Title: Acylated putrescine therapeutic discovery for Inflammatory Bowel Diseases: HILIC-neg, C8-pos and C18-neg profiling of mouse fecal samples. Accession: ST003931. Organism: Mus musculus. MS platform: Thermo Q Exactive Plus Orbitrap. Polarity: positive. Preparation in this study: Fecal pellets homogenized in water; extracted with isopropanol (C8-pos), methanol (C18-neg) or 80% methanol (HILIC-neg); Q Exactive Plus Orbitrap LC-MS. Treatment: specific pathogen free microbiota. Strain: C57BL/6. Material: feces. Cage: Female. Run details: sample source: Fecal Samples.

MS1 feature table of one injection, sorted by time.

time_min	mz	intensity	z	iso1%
5.62	851.638	3.7e5	1	57
5.62	557.047	3.0e5	-	-
5.62	278.245	6.3e5	-	-
5.62	341.200	6.2e5	1	18
5.62	354.232	3.2e5	1	27
5.63	601.451	3.3e5	1	43
5.63	623.432	3.6e5	-	-
5.63	350.304	3.4e5	1	27
5.64	491.292	1.6e6	1	31
5.64	328.321	9.9e5	1	22
5.64	345.210	3.5e5	1	22
5.65	419.352	8.3e5	1	37
5.65	513.274	5.4e5	1	26
5.65	444.379	1.4e6	1	28
5.65	492.324	5.4e5	1	35
5.65	577.398	3.8e5	3	97
5.66	377.268	9.5e5	-	-
5.66	475.297	4.3e5	1	37
5.66	436.379	4.2e5	1	27
5.66	256.227	3.5e5	-	-
5.66	315.289	1.3e6	1	20
5.66	266.173	9.9e5	-	-
5.66	450.394	5.8e5	-	-
5.66	483.365	4.2e5	1	28
5.66	332.316	3.5e5	1	20
5.67	317.305	1.1e6	1	21
5.67	334.332	3.5e5	-	-
5.67	243.195	3.3e5	-	-
5.68	607.083	3.2e5	-	-
5.68	250.178	5.6e5	-	-
5.68	542.724	4.9e5	3	65
5.69	592.073	3.4e5	3	100
5.69	362.303	3.2e5	1	29
5.69	527.715	5.1e5	-	-
5.69	557.065	4.8e5	3	102
5.70	384.347	1.5e6	-	-
5.70	542.390	5.3e5	-	-
5.70	424.282	5.0e5	1	23
5.70	782.554	4.7e5	2	73
5.70	760.541	4.6e5	2	78
5.70	804.567	4.3e5	2	97
5.70	513.039	4.0e5	-	-
5.70	571.741	3.9e5	3	94
5.70	606.749	3.6e5	-	-
5.70	315.337	1.7e6	1	22
5.70	636.554	6.7e5	-	-
5.70	498.381	6.4e5	-	-
5.70	406.329	1.2e6	-	-
5.70	589.564	1.2e6	1	40
5.70	449.154	3.1e5	1	29
5.71	519.359	1.5e6	1	33
5.71	296.219	5.7e5	1	18
5.71	738.528	6.1e5	-	-
5.71	322.251	4.8e5	-	-
5.71	456.441	4.3e5	1	37
5.71	385.351	3.9e5	1	14
5.71	498.698	3.4e5	3	58
5.72	483.381	6.1e5	-	-
5.72	528.049	5.5e5	-	-
5.72	566.349	4.6e5	1	30
5.72	513.374	3.6e5	3	61
5.72	407.333	3.5e5	-	-
5.72	715.500	5.1e5	-	-
5.72	636.479	3.2e5	2	76
5.74	664.585	8.5e5	1	41
5.74	435.347	7.8e5	-	-
5.74	716.516	5.8e5	2	92
5.74	739.030	4.7e5	-	-
5.74	498.363	4.0e5	-	-
5.74	455.334	3.1e5	1	25
5.74	594.380	1.7e6	1	36
5.74	307.263	1.5e6	1	24
5.75	694.502	6.3e5	-	-
5.76	591.460	4.1e5	1	53
5.76	334.310	6.0e5	-	-
5.77	425.305	7.4e5	1	25
5.77	695.004	4.2e5	2	60
5.77	538.386	3.9e5	1	31
5.77	331.264	3.8e5	-	-
5.77	569.478	8.3e5	1	36
5.78	389.197	1.0e6	1	22
5.78	353.245	8.3e5	1	25
5.78	403.213	4.7e5	1	21
5.78	395.215	4.1e5	-	-
5.78	273.258	3.3e5	-	-
5.78	420.383	3.1e5	1	29
5.78	609.484	9.4e5	1	31
5.78	929.687	4.4e5	1	67
5.78	322.213	4.1e5	-	-
5.78	631.465	3.6e5	1	51
5.78	305.245	8.2e5	1	24
5.78	379.262	4.2e5	1	23
5.78	339.220	3.2e5	-	-
5.79	923.669	4.3e5	1	50
5.79	381.231	1.2e6	-	-
5.79	367.216	4.8e5	1	21
5.79	975.778	4.1e5	1	67
5.79	380.247	3.7e5	-	-
5.79	420.313	3.1e5	-	-
5.80	421.309	1.3e6	1	21
5.80	363.286	1.0e6	-	-
5.80	508.377	5.4e5	-	-
5.80	413.378	4.5e5	1	40
5.80	406.297	9.8e5	-	-
5.80	719.560	9.1e5	1	43
5.80	374.306	6.7e5	-	-
5.80	353.236	4.2e5	-	-
5.80	488.311	3.5e5	-	-
5.80	354.336	3.0e5	-	-
5.81	300.290	5.0e5	-	-
5.81	605.764	3.0e5	-	-
5.81	765.602	1.6e6	1	43
5.81	711.574	1.1e6	1	60
5.81	685.535	6.4e5	-	-
5.81	961.774	5.3e5	-	-
5.81	779.618	4.2e5	-	-
5.81	381.264	4.1e5	-	-
5.81	392.288	3.0e5	-	-
5.82	449.285	1.2e6	1	32
5.82	782.666	9.4e5	-	-
5.82	763.565	8.6e5	1	50
5.82	436.378	7.4e5	-	-
5.82	381.330	6.5e5	-	-
5.82	597.079	6.3e5	-	-
5.82	983.756	6.0e5	1	58
5.82	513.303	5.1e5	-	-
5.82	764.605	4.1e5	-	-
5.82	595.383	3.5e5	-	-
5.82	679.518	1.7e6	1	39
5.82	626.589	8.0e5	1	58
5.82	612.447	7.9e5	1	47
5.82	561.737	5.1e5	3	80
5.82	714.605	3.9e5	-	-
5.82	399.328	4.5e5	-	-
5.82	757.655	3.3e5	-	-
5.83	358.331	7.0e5	-	-
5.83	620.439	4.5e5	-	-
5.83	279.231	3.2e5	-	-
5.84	385.311	1.2e6	-	-
5.84	447.346	1.1e6	-	-
5.84	768.577	1.1e6	-	-
5.84	468.345	1.1e6	-	-
5.84	289.293	3.8e5	-	-
5.85	360.348	8.3e5	-	-
5.85	430.332	7.3e5	-	-
5.85	756.652	6.9e5	-	-
5.87	818.566	1.5e6	-	-
5.87	342.286	1.2e6	-	-
5.87	522.400	8.6e5	-	-
5.87	815.592	6.2e5	-	-
5.87	1038.829	1.5e6	-	-
5.87	738.101	1.1e6	-	-
5.88	344.313	1.8e6	-	-
5.88	384.306	1.1e6	-	-
5.89	317.305	6.0e5	-	-
5.89	324.289	6.2e5	-	-
5.90	350.305	1.2e6	-	-
5.90	342.330	7.0e5	-	-
5.90	351.309	6.7e5	-	-
5.90	441.338	6.6e5	-	-
5.90	725.610	4.0e5	-	-
5.90	707.599	9.9e5	-	-
5.90	421.368	8.0e5	-	-
5.90	307.263	5.4e5	-	-
5.90	768.050	5.2e5	-	-
5.90	392.364	4.7e5	-	-
5.91	368.425	1.0e6	-	-
5.92	708.600	4.4e5	-	-
5.92	532.387	9.1e5	-	-
5.92	396.348	7.8e5	-	-
5.92	679.518	6.1e5	-	-
5.92	746.038	4.7e5	-	-
5.93	547.061	4.1e5	-	-
5.93	404.344	3.2e5	-	-
5.93	517.711	4.2e5	-	-
5.94	399.327	5.4e5	-	-
5.94	449.285	1.6e6	1	25
5.94	508.347	8.1e5	-	-
5.94	666.000	3.4e5	-	-
5.94	790.064	3.3e5	-	-
5.94	630.453	3.2e5	-	-
5.94	466.275	3.2e5	-	-
5.94	755.655	3.1e5	-	-
5.95	756.652	1.2e6	1	50
5.95	332.287	8.8e5	-	-
5.95	511.256	6.1e5	-	-
5.95	421.309	5.9e5	-	-
5.95	357.300	4.1e5	-	-
5.95	615.778	3.3e5	-	-
5.95	765.602	1.3e6	1	33
5.95	407.293	1.3e6	-	-
5.95	782.666	5.7e5	-	-
5.95	406.297	4.0e5	-	-
5.95	525.271	2.9e5	-	-
5.95	457.283	1.0e6	-	-
5.95	724.024	4.1e5	-	-
5.97	450.394	5.2e5	-	-
5.97	513.303	5.2e5	-	-
5.97	432.359	4.3e5	-	-
5.97	723.522	5.1e5	-	-
